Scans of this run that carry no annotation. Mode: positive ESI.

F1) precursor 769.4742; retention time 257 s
```text
  80.053:10
  87.043:20
  89.058:85
  102.067:13
  117.090:10
  124.080:24
  131.068:8
  133.085:100
  134.087:9
  146.093:21
  155.098:11
  168.107:9
  177.111:58
  199.126:15
  221.138:28
  243.151:13
  265.165:14
  309.191:8
```

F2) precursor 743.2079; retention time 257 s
```text
  80.053:14
  87.043:26
  89.058:84
  102.066:18
  117.089:10
  124.080:24
  133.084:100
  146.093:21
  155.098:18
  168.106:15
  175.095:9
  177.112:61
  190.121:10
  199.124:21
  221.138:45
  243.151:15
  265.164:18
  309.189:8
```

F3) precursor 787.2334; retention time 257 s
```text
  87.043:20
  89.058:77
  102.066:13
  117.090:14
  124.080:19
  131.069:11
  133.084:100
  146.093:16
  155.098:16
  168.106:15
  175.095:9
  177.111:79
  190.119:9
  199.125:25
  221.139:49
  243.152:22
  265.164:23
  309.191:9
```

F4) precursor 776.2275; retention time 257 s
```text
  80.053:10
  87.043:21
  89.058:85
  102.066:23
  117.089:13
  124.079:25
  131.068:10
  133.085:100
  146.092:20
  155.097:14
  168.107:10
  177.111:69
  190.120:8
  199.125:21
  221.138:31
  243.151:15
  265.165:21
  309.191:10
```

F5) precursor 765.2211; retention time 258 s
```text
  80.053:15
  87.042:20
  89.058:82
  102.066:21
  117.090:11
  124.080:27
  131.069:7
  133.085:100
  146.093:20
  155.098:15
  168.106:11
  177.111:61
  190.120:8
  199.124:19
  221.138:33
  243.152:14
  265.163:18
  309.192:9
```

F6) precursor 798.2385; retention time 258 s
```text
  80.053:10
  87.043:23
  89.058:85
  102.066:18
  117.089:15
  124.079:21
  131.069:9
  133.085:100
  134.088:8
  146.093:15
  155.099:14
  168.107:11
  177.111:68
  199.124:20
  221.139:34
  243.152:17
  265.165:21
  309.190:9
```

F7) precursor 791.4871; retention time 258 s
```text
  80.053:11
  87.043:17
  89.058:85
  102.067:14
  117.090:13
  124.079:24
  131.069:8
  133.085:100
  134.088:8
  146.092:18
  155.098:12
  168.106:11
  175.096:7
  177.111:56
  199.126:13
  221.138:28
  243.151:12
  265.165:13
```

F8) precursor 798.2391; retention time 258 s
```text
  87.042:20
  89.058:76
  102.066:13
  117.089:12
  124.079:22
  131.069:9
  133.084:100
  146.093:18
  155.098:17
  168.106:14
  177.111:76
  190.118:10
  199.125:26
  212.131:8
  221.137:43
  243.151:23
  265.165:23
  309.189:12
```

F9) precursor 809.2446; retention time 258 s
```text
  87.042:19
  89.058:74
  102.066:17
  117.089:12
  124.079:19
  131.068:8
  133.084:100
  146.093:15
  155.098:13
  168.105:9
  175.095:7
  177.111:57
  190.120:8
  199.125:14
  221.137:32
  243.151:14
  265.165:17
  309.190:7
```

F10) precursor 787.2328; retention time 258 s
```text
  80.053:14
  87.042:23
  89.058:80
  102.066:20
  117.089:10
  124.079:28
  131.069:8
  133.084:100
  146.093:16
  155.098:14
  168.106:12
  175.094:9
  177.111:67
  199.124:20
  221.138:35
  243.151:20
  265.165:20
  309.191:9
```

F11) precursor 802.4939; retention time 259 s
```text
  80.053:9
  87.042:21
  89.058:77
  102.066:18
  117.089:12
  124.080:23
  131.068:9
  133.084:100
  146.093:14
  155.098:14
  168.106:10
  175.094:7
  177.111:56
  199.125:11
  221.137:29
  243.150:13
  265.164:11
  309.191:7
```

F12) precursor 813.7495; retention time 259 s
```text
  80.053:7
  87.042:19
  89.058:80
  102.066:15
  117.089:14
  124.080:22
  131.069:8
  133.084:100
  134.087:8
  146.093:15
  155.097:13
  166.089:8
  168.106:9
  177.111:59
  199.125:14
  221.138:28
  243.152:11
  265.164:15
```

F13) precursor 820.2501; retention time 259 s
```text
  80.053:8
  87.042:21
  89.058:72
  102.066:14
  117.089:14
  124.079:21
  133.084:100
  146.093:18
  155.098:16
  168.106:11
  175.095:9
  177.111:73
  190.118:11
  199.125:23
  221.138:46
  243.152:24
  265.163:24
  309.190:10
```

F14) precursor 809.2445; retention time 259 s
```text
  80.053:10
  87.042:19
  89.058:90
  102.066:15
  117.089:15
  124.079:27
  131.068:9
  133.084:100
  146.092:17
  155.098:16
  168.106:11
  177.111:60
  190.119:9
  199.124:17
  221.137:34
  243.151:19
  265.165:20
  309.190:9
```

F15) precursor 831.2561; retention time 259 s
```text
  80.053:9
  87.042:21
  89.058:73
  102.066:13
  117.089:12
  124.079:22
  131.068:10
  133.084:100
  146.092:13
  155.097:12
  168.106:8
  175.095:8
  177.111:54
  199.124:14
  221.137:30
  243.150:13
  265.163:17
  309.191:8
```

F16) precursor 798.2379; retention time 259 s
```text
  80.053:11
  87.042:20
  89.058:72
  102.066:15
  117.089:13
  124.079:25
  131.069:10
  133.084:100
  146.092:15
  155.097:15
  168.106:12
  177.111:60
  199.125:21
  221.137:31
  243.150:18
  265.164:20
  309.189:9
  353.219:8
```

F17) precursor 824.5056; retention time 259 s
```text
  80.053:9
  87.042:24
  89.058:82
  102.066:14
  117.089:14
  124.079:25
  131.069:9
  133.084:100
  134.087:8
  146.092:17
  155.098:17
  168.105:10
  177.111:58
  199.124:15
  221.137:29
  243.151:14
  265.163:16
  309.190:8
```

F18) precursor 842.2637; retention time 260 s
```text
  80.053:8
  87.042:19
  89.057:68
  102.066:13
  117.089:15
  124.079:18
  133.084:100
  146.092:17
  155.098:13
  168.106:10
  175.095:8
  177.111:69
  190.119:10
  199.125:20
  221.137:44
  243.152:23
  265.164:26
  309.190:10
```

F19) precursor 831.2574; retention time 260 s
```text
  80.053:8
  87.042:19
  89.058:70
  102.065:15
  117.089:14
  124.079:21
  131.068:7
  133.084:100
  146.092:14
  155.097:14
  168.106:8
  175.095:9
  177.111:56
  199.124:16
  221.137:31
  243.151:16
  265.163:19
  309.189:10
```

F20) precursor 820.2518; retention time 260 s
```text
  80.053:10
  87.042:19
  89.058:84
  102.066:19
  117.090:14
  124.079:25
  131.068:10
  133.084:100
  146.093:16
  155.098:20
  168.105:12
  175.094:10
  177.111:64
  190.118:9
  199.124:18
  221.137:38
  243.151:22
  265.164:22
```

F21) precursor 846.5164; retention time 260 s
```text
  80.052:10
  87.042:21
  89.058:83
  102.066:12
  113.057:7
  117.089:12
  124.079:24
  131.068:8
  133.084:100
  146.092:16
  155.098:8
  168.105:10
  177.111:56
  190.119:7
  199.125:13
  221.138:28
  243.151:13
  265.165:17
```

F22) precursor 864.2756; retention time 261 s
```text
  87.042:21
  89.058:74
  102.066:10
  117.089:15
  124.079:22
  131.068:10
  133.084:100
  146.093:16
  155.098:16
  168.105:9
  175.095:10
  177.110:71
  190.119:11
  199.124:19
  221.137:43
  243.151:22
  265.163:21
  309.190:10
```

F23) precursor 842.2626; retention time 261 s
```text
  80.052:9
  87.042:23
  89.058:74
  102.066:15
  117.089:14
  124.079:24
  131.067:8
  133.084:100
  146.092:16
  155.098:15
  168.105:10
  175.094:9
  177.111:54
  199.124:16
  221.136:31
  243.150:17
  265.163:19
  309.190:8
```

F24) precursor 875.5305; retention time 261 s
```text
  80.053:7
  87.042:17
  89.058:70
  102.066:10
  117.089:14
  124.079:19
  133.084:100
  146.093:13
  155.098:10
  168.106:11
  175.094:9
  177.111:56
  199.124:13
  221.137:30
  243.150:14
  265.163:16
  309.189:8
  872.534:7
```

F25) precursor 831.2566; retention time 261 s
```text
  87.042:25
  89.057:88
  102.066:17
  117.089:11
  124.080:25
  131.068:10
  133.084:100
  146.092:18
  155.097:14
  168.106:10
  175.094:8
  177.110:66
  190.119:8
  199.126:16
  221.136:30
  243.150:16
  265.162:21
  309.190:14
```

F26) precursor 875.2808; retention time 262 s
```text
  87.042:18
  89.057:68
  102.066:11
  117.089:14
  124.079:17
  131.068:10
  133.084:100
  146.092:13
  155.097:14
  168.106:10
  175.094:9
  177.110:68
  190.119:11
  199.123:20
  221.137:42
  243.150:21
  265.163:21
  309.189:10
```

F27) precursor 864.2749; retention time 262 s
```text
  80.052:8
  87.042:16
  89.057:79
  102.065:17
  117.089:15
  124.079:22
  131.069:10
  133.084:100
  146.092:14
  155.096:11
  168.106:7
  177.110:57
  190.118:7
  199.123:16
  221.136:36
  243.150:18
  265.163:23
  309.190:10
```

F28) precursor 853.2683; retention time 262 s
```text
  80.052:10
  87.042:23
  89.057:77
  102.066:12
  117.089:15
  124.079:21
  131.068:11
  133.084:100
  146.092:12
  155.097:10
  168.105:10
  177.111:55
  199.123:16
  221.136:34
  243.150:21
  265.162:21
  287.176:10
  309.189:10
```

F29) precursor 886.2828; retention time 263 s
```text
  87.042:22
  89.057:82
  102.065:14
  117.088:14
  124.077:20
  131.068:9
  133.083:100
  134.086:9
  146.091:13
  155.096:10
  168.104:13
  175.093:8
  177.109:58
  199.123:12
  221.136:30
  243.147:18
  265.162:15
  309.187:9
```

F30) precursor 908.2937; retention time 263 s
```text
  80.052:9
  87.041:16
  89.057:67
  102.065:12
  113.056:7
  117.088:14
  124.078:16
  133.083:100
  146.090:13
  155.097:9
  168.104:8
  177.109:55
  190.117:6
  199.123:10
  221.135:24
  243.149:13
  265.161:16
  309.186:7
```

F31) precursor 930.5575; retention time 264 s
```text
  87.042:24
  89.057:79
  102.064:12
  117.088:17
  124.078:16
  131.066:10
  133.083:100
  146.091:12
  177.109:57
  199.123:11
  221.135:23
  265.161:14
  309.185:10
  926.567:9
  927.803:11
  928.052:9
  928.303:10
  929.048:11
```

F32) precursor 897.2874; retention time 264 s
```text
  80.052:7
  87.041:20
  89.057:94
  102.065:17
  117.088:14
  124.078:24
  131.067:10
  133.083:100
  146.090:15
  155.096:12
  175.094:12
  177.109:78
  199.122:11
  221.134:26
  243.149:15
  265.161:17
  309.186:10
  895.283:8
```

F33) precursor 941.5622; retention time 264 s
```text
  87.041:16
  89.057:78
  102.065:13
  117.087:11
  124.078:20
  133.083:100
  146.091:15
  168.104:10
  177.109:53
  221.135:28
  243.148:10
  265.160:14
  938.554:13
  938.807:14
  939.058:18
  939.311:10
  939.799:10
  940.042:10
```

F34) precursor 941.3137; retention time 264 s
```text
  87.041:17
  89.057:61
  117.087:14
  124.078:15
  133.083:100
  146.091:11
  155.097:10
  177.109:55
  199.121:12
  221.135:31
  243.149:12
  265.161:20
  309.189:11
  937.573:12
  938.807:17
  939.058:15
  939.312:13
  939.804:10
```

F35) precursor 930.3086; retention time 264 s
```text
  87.041:20
  89.057:82
  102.065:10
  117.089:12
  124.078:19
  131.068:8
  133.083:100
  146.091:8
  155.095:12
  177.110:50
  199.122:12
  221.135:26
  243.149:11
  265.161:12
  927.545:9
  927.807:11
  928.047:9
  928.309:13
```

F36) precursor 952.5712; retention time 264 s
```text
  87.041:20
  89.058:92
  102.065:12
  117.088:13
  124.078:20
  131.068:11
  133.083:100
  144.073:11
  146.091:12
  177.109:48
  221.135:27
  265.161:13
  948.576:12
  949.566:11
  949.814:12
  950.066:15
  950.323:14
  951.057:15
```

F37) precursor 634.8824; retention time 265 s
```text
  80.052:20
  87.041:20
  89.057:86
  102.065:32
  117.088:9
  124.078:40
  131.067:7
  133.083:100
  146.091:30
  155.096:24
  168.104:19
  175.093:6
  177.109:70
  190.117:10
  199.123:21
  221.135:33
  243.149:12
  265.162:11
```

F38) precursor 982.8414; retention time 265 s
```text
  87.041:17
  89.057:88
  102.065:8
  117.089:11
  124.078:14
  131.068:11
  133.084:100
  144.075:8
  146.091:12
  166.089:8
  175.093:10
  177.109:55
  188.101:7
  199.122:8
  221.135:18
  265.162:11
  981.334:10
  982.840:21
```

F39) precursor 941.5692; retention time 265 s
```text
  87.041:22
  89.057:69
  102.066:9
  117.089:15
  124.079:18
  133.084:100
  134.087:11
  146.091:10
  155.096:11
  166.089:8
  177.110:54
  221.135:29
  243.151:12
  265.164:15
  309.189:9
  938.814:13
  939.058:10
  939.314:8
```

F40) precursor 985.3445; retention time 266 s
```text
  87.043:22
  89.057:94
  117.089:15
  124.079:18
  133.083:100
  144.075:12
  146.093:11
  166.087:16
  177.110:56
  221.137:13
  981.604:20
  981.859:18
  982.106:15
  982.585:18
  982.840:22
  983.091:25
  983.341:21
  983.838:17
```

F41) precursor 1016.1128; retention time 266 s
```text
  87.042:23
  89.058:91
  117.089:14
  124.079:13
  131.066:11
  133.084:100
  144.075:19
  146.092:17
  177.110:67
  188.100:14
  221.137:17
  243.151:11
  265.165:11
  1012.107:9
  1013.127:10
  1013.643:11
  1014.134:9
  1016.114:24
```

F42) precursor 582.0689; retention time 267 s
```text
  80.052:20
  87.042:19
  89.058:75
  102.066:38
  117.089:7
  124.079:49
  131.068:8
  133.084:100
  134.087:6
  146.092:37
  155.097:28
  168.106:19
  177.110:67
  190.118:9
  199.124:19
  221.136:26
  243.150:10
  265.164:8
```

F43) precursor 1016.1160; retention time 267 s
```text
  87.042:24
  89.058:83
  113.057:6
  117.089:11
  124.080:15
  133.085:100
  144.075:13
  166.089:6
  177.112:45
  178.112:7
  188.102:8
  221.140:22
  232.130:6
  243.154:6
  309.186:10
  1013.379:7
  1013.643:6
  1014.371:19
```

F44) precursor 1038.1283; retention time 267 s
```text
  87.042:19
  89.057:72
  113.058:13
  124.078:23
  133.084:100
  134.086:7
  144.077:7
  146.094:15
  166.088:11
  168.103:7
  177.111:47
  179.096:7
  188.104:9
  221.138:13
  233.072:7
  1035.640:7
  1036.395:8
  1038.124:18
```

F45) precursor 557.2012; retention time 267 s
```text
  80.053:24
  87.042:17
  89.058:100
  102.065:45
  111.071:10
  117.089:8
  124.079:47
  133.084:94
  134.087:7
  146.092:35
  155.097:22
  168.104:13
  175.093:6
  177.110:62
  190.117:8
  199.125:17
  221.136:17
  265.163:8
```

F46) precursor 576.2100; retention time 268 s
```text
  80.053:23
  87.042:18
  89.058:78
  102.066:39
  117.089:7
  124.079:50
  133.084:100
  134.088:7
  146.092:42
  155.097:27
  166.089:9
  168.105:19
  177.110:67
  190.119:9
  199.124:20
  221.137:27
  243.150:11
  265.164:9
```

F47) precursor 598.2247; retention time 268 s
```text
  80.053:25
  87.042:20
  89.058:100
  102.066:38
  117.089:10
  124.079:49
  131.067:6
  133.084:100
  146.092:40
  155.098:23
  168.106:18
  175.095:6
  177.110:64
  190.119:11
  199.124:20
  221.137:28
  243.149:8
  265.163:10
```

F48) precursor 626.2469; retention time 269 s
```text
  80.053:21
  87.042:20
  89.058:100
  102.066:32
  117.089:9
  124.079:48
  133.084:89
  146.091:33
  155.098:20
  166.090:11
  168.105:20
  177.110:67
  188.102:10
  190.119:11
  199.123:17
  221.137:27
  243.149:10
  265.164:12
```

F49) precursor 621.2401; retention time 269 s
```text
  80.053:21
  87.042:16
  89.058:86
  102.066:29
  117.090:8
  124.079:35
  133.084:100
  146.092:28
  155.097:18
  166.088:9
  168.106:17
  177.110:65
  188.101:7
  190.119:9
  199.124:18
  221.137:26
  243.150:8
  265.164:8
```

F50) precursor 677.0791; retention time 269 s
```text
  80.053:13
  87.042:23
  89.058:91
  102.066:26
  117.090:10
  124.079:39
  133.084:100
  144.076:11
  146.092:23
  155.098:16
  166.090:11
  168.106:19
  177.110:69
  199.124:10
  221.137:28
  243.148:10
  265.163:14
  309.190:10
```

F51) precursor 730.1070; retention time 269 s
```text
  80.052:19
  87.042:27
  89.057:94
  102.066:26
  117.089:13
  124.078:34
  131.068:11
  133.084:100
  146.093:23
  155.098:15
  166.088:11
  168.104:16
  177.111:68
  188.102:13
  199.123:17
  221.137:30
  243.150:15
  265.163:12
```

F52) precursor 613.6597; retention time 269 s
```text
  80.053:18
  87.042:20
  89.058:83
  102.066:37
  117.089:10
  124.079:42
  131.067:8
  133.084:100
  146.092:39
  155.097:30
  166.088:10
  168.106:23
  177.111:70
  190.119:13
  199.124:22
  221.137:35
  243.150:11
  265.163:16
```

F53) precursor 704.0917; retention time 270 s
```text
  80.052:19
  87.042:25
  89.058:97
  102.066:28
  117.089:10
  124.079:32
  133.084:100
  146.092:25
  155.097:20
  166.089:11
  168.105:12
  177.110:68
  188.103:13
  190.119:10
  199.123:23
  221.137:30
  243.148:20
  265.161:15
```

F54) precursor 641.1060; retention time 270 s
```text
  80.053:18
  87.042:19
  89.058:93
  102.065:22
  117.089:8
  124.079:34
  133.084:100
  144.075:10
  146.092:36
  155.098:20
  168.106:19
  177.111:65
  188.100:8
  199.124:18
  212.131:8
  221.137:23
  243.150:13
  265.163:11
```

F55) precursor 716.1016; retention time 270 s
```text
  80.052:22
  87.042:26
  89.057:99
  102.066:31
  117.089:16
  124.078:25
  131.070:17
  133.084:100
  144.075:23
  146.092:26
  155.099:22
  166.088:18
  177.110:70
  199.125:22
  221.136:41
  243.151:21
  254.144:18
  265.162:15
```

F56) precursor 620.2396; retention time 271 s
```text
  80.053:22
  87.042:22
  89.058:86
  102.066:33
  117.088:10
  124.079:39
  133.084:100
  146.092:33
  155.097:20
  168.106:14
  175.093:9
  177.111:59
  188.102:10
  190.119:13
  199.123:23
  221.138:26
  243.150:14
  540.008:10
```

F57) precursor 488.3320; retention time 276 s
```text
  80.053:9
  119.083:16
  121.066:14
  159.119:11
  161.136:11
  169.081:11
  177.108:13
  271.201:27
  381.278:24
  405.481:8
  410.305:22
  428.315:57
  429.320:29
  430.324:18
  451.216:11
  473.335:9
  485.261:12
  488.337:100
```

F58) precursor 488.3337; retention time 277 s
```text
  122.067:13
  133.083:12
  146.095:13
  155.096:8
  161.133:12
  173.131:9
  177.113:10
  227.190:10
  251.081:10
  271.207:46
  272.205:17
  381.263:10
  410.307:30
  428.317:56
  429.328:20
  430.331:26
  431.335:10
  488.338:100
```

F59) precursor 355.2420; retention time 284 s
```text
  79.051:3
  147.079:4
  149.098:3
  159.119:6
  171.014:3
  266.011:5
  267.176:3
  278.881:6
  293.197:3
  295.107:3
  295.145:7
  309.175:3
  313.288:3
  317.190:4
  322.245:5
  337.181:6
  353.223:4
  355.244:100
```

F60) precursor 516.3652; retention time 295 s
```text
  89.058:5
  133.084:4
  171.136:100
  172.140:11
  177.110:2
  497.332:20
  498.335:5
  514.359:25
```

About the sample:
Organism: Homo sapiens
Instrument: maXis impact HD
Preparation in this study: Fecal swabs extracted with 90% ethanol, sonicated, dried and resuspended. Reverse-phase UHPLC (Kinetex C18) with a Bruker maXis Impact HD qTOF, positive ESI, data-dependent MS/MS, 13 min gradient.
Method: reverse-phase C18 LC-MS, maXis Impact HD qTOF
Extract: 90% ethanol-water
Material: stool (fecal swab)
Project: American Gut Phase 1 - Metabolomics
